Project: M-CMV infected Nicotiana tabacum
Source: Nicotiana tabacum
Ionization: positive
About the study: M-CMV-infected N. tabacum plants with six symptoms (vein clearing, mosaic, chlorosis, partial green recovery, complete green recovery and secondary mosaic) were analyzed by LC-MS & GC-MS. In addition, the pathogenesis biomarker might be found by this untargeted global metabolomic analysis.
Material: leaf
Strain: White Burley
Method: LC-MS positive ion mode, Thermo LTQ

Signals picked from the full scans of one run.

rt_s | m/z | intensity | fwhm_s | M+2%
113 | 382.2 | 1.5e4 | 2 | -
114 | 400.2 | 5.3e4 | 2 | -
114 | 302.3 | 4.4e4 | 2 | -
114 | 452.0 | 4.4e4 | 2 | 16
114 | 789.7 | 2.5e4 | 2 | -
114 | 284.2 | 2.0e4 | 2 | -
114 | 262.2 | 1.7e4 | 3 | -
114 | 246.1 | 3.9e4 | 2 | -
114 | 305.1 | 3.5e4 | 2 | -
114 | 247.1 | 2.7e4 | 2 | -
114 | 368.0 | 2.0e4 | 2 | -
114 | 258.2 | 1.9e4 | 2 | -
114 | 435.2 | 1.8e4 | 3 | -
114 | 564.0 | 1.8e4 | 2 | -
114 | 369.2 | 1.5e4 | 2 | -
114 | 538.1 | 1.4e4 | 2 | -
114 | 245.1 | 3.4e4 | 2 | -
114 | 342.2 | 2.9e4 | 2 | -
114 | 451.2 | 2.5e4 | 3 | -
114 | 450.1 | 1.9e4 | 3 | -
114 | 521.4 | 1.3e4 | 2 | -
114 | 260.2 | 1.2e4 | 3 | -
115 | 170.2 | 4.3e4 | 2 | -
115 | 338.1 | 3.8e4 | 2 | -
115 | 243.9 | 3.8e4 | 2 | -
115 | 485.5 | 2.5e4 | 2 | 12
115 | 339.1 | 3.5e4 | 2 | -
115 | 337.1 | 2.8e4 | 2 | -
115 | 445.2 | 1.5e4 | 3 | -
116 | 443.9 | 3.9e4 | 2 | -
116 | 297.0 | 2.2e4 | 3 | -
116 | 353.0 | 1.9e4 | 2 | -
116 | 430.1 | 1.8e4 | 3 | -
116 | 432.2 | 3.4e4 | 3 | -
116 | 239.0 | 2.8e4 | 2 | -
116 | 250.1 | 2.0e4 | 2 | -
116 | 264.9 | 1.9e4 | 3 | -
116 | 418.0 | 1.6e4 | 3 | -
117 | 225.2 | 5.9e4 | 3 | -
117 | 284.1 | 3.6e4 | 2 | -
117 | 298.2 | 3.0e4 | 2 | -
117 | 270.0 | 2.5e4 | 2 | -
117 | 224.1 | 2.5e4 | 4 | -
117 | 192.1 | 1.7e4 | 4 | -
117 | 419.4 | 1.7e4 | 2 | -
117 | 289.2 | 1.5e4 | 2 | -
117 | 262.2 | 1.2e4 | 3 | -
117 | 84.0 | 4.6e4 | 16 | -
117 | 295.8 | 3.4e4 | 14 | -
117 | 235.1 | 1.5e4 | 3 | -
118 | 324.2 | 1.6e4 | 4 | -
118 | 282.2 | 1.5e4 | 2 | -
118 | 211.0 | 1.2e4 | 3 | -
118 | 176.1 | 3.3e4 | 2 | -
118 | 659.6 | 2.1e4 | 4 | -
118 | 449.2 | 1.6e4 | 3 | -
118 | 189.1 | 1.6e4 | 5 | -
118 | 361.3 | 1.4e4 | 3 | -
119 | 237.1 | 3.9e4 | 3 | -
119 | 138.1 | 3.6e4 | 3 | -
119 | 246.1 | 2.9e4 | 2 | -
119 | 350.1 | 1.6e4 | 2 | -
120 | 105.3 | 3.6e4 | 3 | -
120 | 228.0 | 1.5e4 | 4 | -
120 | 266.2 | 1.5e4 | 3 | -
120 | 265.6 | 1.5e4 | 2 | -
120 | 153.8 | 5.4e4 | 1 | -
120 | 334.1 | 4.7e4 | 2 | -
120 | 260.2 | 4.5e4 | 2 | -
120 | 105.1 | 4.1e4 | 4 | -
120 | 242.2 | 3.8e4 | 2 | -
120 | 296.0 | 2.3e4 | 4 | -
120 | 408.1 | 2.0e4 | 2 | -
120 | 249.1 | 1.5e4 | 2 | -
120 | 261.3 | 1.4e4 | 5 | -
120 | 512.3 | 1.2e4 | 3 | -
121 | 418.2 | 1.4e4 | 3 | -
121 | 342.2 | 1.2e4 | 2 | -
121 | 182.0 | 3.8e4 | 5 | -
121 | 384.8 | 1.3e4 | 3 | -
121 | 353.3 | 1.5e4 | 3 | -
121 | 415.1 | 1.3e4 | 2 | -
122 | 309.1 | 1.8e4 | 2 | -
122 | 628.7 | 1.4e4 | 2 | -
122 | 217.1 | 2.7e4 | 5 | -
122 | 226.1 | 1.7e4 | 3 | -
122 | 121.1 | 1.6e4 | 4 | -
123 | 209.2 | 2.2e4 | 13 | -
123 | 268.2 | 1.7e4 | 2 | -
124 | 178.1 | 6.6e4 | 6 | -
124 | 188.1 | 4.5e4 | 2 | -
124 | 449.4 | 2.9e4 | 2 | -
124 | 189.1 | 5.0e4 | 2 | -
124 | 233.2 | 3.2e4 | 3 | -
124 | 306.2 | 2.7e4 | 2 | -
124 | 398.2 | 2.4e4 | 2 | -
124 | 179.2 | 1.7e4 | 18 | -
125 | 218.1 | 5.2e4 | 2 | -
125 | 317.2 | 1.7e4 | 3 | -
125 | 140.1 | 1.6e4 | 3 | -
